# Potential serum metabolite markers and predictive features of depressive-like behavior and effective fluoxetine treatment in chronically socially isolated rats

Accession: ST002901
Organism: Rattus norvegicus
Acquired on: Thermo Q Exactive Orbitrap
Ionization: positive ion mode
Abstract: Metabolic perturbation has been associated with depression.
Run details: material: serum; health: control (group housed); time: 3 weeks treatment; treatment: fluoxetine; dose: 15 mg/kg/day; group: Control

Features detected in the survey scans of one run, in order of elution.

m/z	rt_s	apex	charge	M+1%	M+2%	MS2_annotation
245.185	440	3.9e6	1	12	-
244.154	440	2.4e6	-	-	-	CAR 5:1, C12H22NO4 [M]+
60.045	440	2.1e6	1	4	-
174.123	440	1.9e6	1	8	-	C7H16N3O2+
232.154	450	1.4e8	1	12	1	C11H22NO4+
61.040	450	4.9e6	-	-	-
173.092	450	3.4e6	1	7	-
144.982	450	1.8e6	1	5	-
102.091	454	3.2e6	1	5	-
104.107	454	3.1e6	-	-	-
86.096	454	2.3e6	-	-	-
356.242	454	1.7e6	-	-	-	CAR 12:2;O, C19H33NO5 [M+H]+
112.050	457	3.7e6	-	-	-
158.154	460	1.1e7	1	9	-	C9H20NO+
202.107	463	7.0e6	1	9	-	C9H16NO4+
100.076	467	5.9e6	1	6	-
466.328	470	4.7e6	1	22	-
226.081	470	2.5e6	-	-	-	C9H12N3O4+
104.107	470	2.4e6	1	7	-
231.170	470	1.9e6	1	9	-
367.149	470	1.9e6	1	19	-
166.086	470	1.7e6	-	-	-	Phenylalanine, C9H11NO2 [M+H]+
83.060	473	1.8e8	1	5	-
81.045	473	6.8e6	-	-	-
160.133	473	6.5e6	-	-	-
464.312	473	5.5e6	-	-	-
438.297	473	5.3e6	-	-	-
85.028	473	2.1e6	-	-	-
218.138	477	5.1e8	1	11	1
219.136	477	2.0e6	-	-	-
160.133	480	3.6e7	1	8	-	C8H18NO2+
482.323	480	3.0e7	1	24	4
502.292	480	1.2e7	1	29	-
480.308	480	8.7e6	1	25	-	LPE 18:1, C23H46NO7P [M+H]+
229.154	480	2.8e6	-	-	-
186.058	480	1.7e6	1	8	-	C8H12NO2S+
144.982	480	1.7e6	1	5	53
454.292	483	2.4e7	1	21	3	LPE 16:0, C21H44NO7P [M+H]+
478.292	483	2.2e7	1	26	-
132.102	483	7.7e6	-	-	-
338.086	483	5.5e6	1	15	-
468.307	483	2.8e6	1	23	-	LPE 17:0, C22H46NO7P [M+H]+
72.081	483	2.7e6	-	-	-
601.333	483	2.4e6	1	29	-
583.322	483	2.3e6	-	-	-
146.117	483	2.0e6	-	-	-	C7H16NO2+
173.128	490	4.4e7	-	-	-	C8H17N2O2+
830.567	490	7.4e6	-	-	-
202.180	490	5.8e6	-	-	-	4-Hydroxy-1-(2-hydroxyethyl)-2,2,6,6-tetramethylpiperidine, C11H23NO2 [M+H]+
120.081	490	2.8e6	-	-	-	C8H10N+
808.583	493	3.7e7	1	47	-
806.568	493	3.1e7	1	50	-	C46H81NO8P+
834.599	493	2.2e7	1	50	-	C48H85NO8P+
836.612	493	9.6e6	1	47	24
832.582	493	5.6e6	-	-	-
824.614	493	1.9e6	-	-	-
810.600	497	1.0e8	1	50	15	PC 38:4, C46H84NO8P [M+H]+
782.569	497	9.6e7	1	49	-
796.583	497	1.0e7	1	50	14	C45H83NO8P+
794.603	497	2.7e6	-	-	-
768.552	497	2.1e6	-	-	-
786.599	500	1.0e8	1	47	14	PC 36:2, C44H84NO8P [M+H]+
784.582	500	5.7e7	1	46	-
126.066	500	9.7e6	-	-	-	5-methylcytosine, C5H7N3O [M+H]+
166.085	500	7.4e6	-	-	-	Phenylalanine, C9H11NO2 [M+H]+
756.552	500	4.1e6	1	47	-
826.593	500	3.7e6	1	54	14
768.588	500	2.7e6	-	-	-
758.568	503	1.5e8	1	46	21	PC 34:2, C42H80NO8P [M+H]+
76.076	503	1.2e7	-	-	-
84.284	503	8.7e6	-	-	-
772.583	503	7.4e6	1	47	-	C43H83NO8P+
744.552	503	5.3e6	1	45	-
798.562	503	5.0e6	1	50	-
151.144	503	4.2e6	-	-	-
120.081	507	3.8e8	1	9	-	C8H10N+
176.113	507	6.0e7	-	-	-
129.104	507	4.8e7	-	-	-
167.089	507	3.9e7	1	4	-
118.065	507	2.2e7	-	-	-
734.567	507	2.1e7	1	42	10
144.080	507	1.8e7	-	-	-	C10H10N+
103.054	507	1.3e7	-	-	-
802.592	507	6.4e6	1	45	16
175.110	507	4.5e6	-	-	-
732.552	507	3.6e6	1	51	-
104.110	507	3.5e6	-	-	-
800.576	507	3.2e6	1	48	-
104.103	507	3.2e6	-	-	-
128.101	507	2.9e6	-	-	-
746.603	507	2.8e6	1	55	-
720.551	507	2.4e6	-	-	-
730.536	507	2.0e6	1	37	-
104.107	510	5.2e8	1	0	-
105.110	510	3.0e7	1	2	-
774.562	510	1.3e7	1	46	14
60.081	510	2.5e6	-	-	-
204.123	513	2.0e8	1	10	1	Acetylcarnitine, C9H17NO4 [M+H]+
139.118	513	7.5e6	-	-	-
814.556	513	2.2e6	1	51	26	C44H81NO10P+
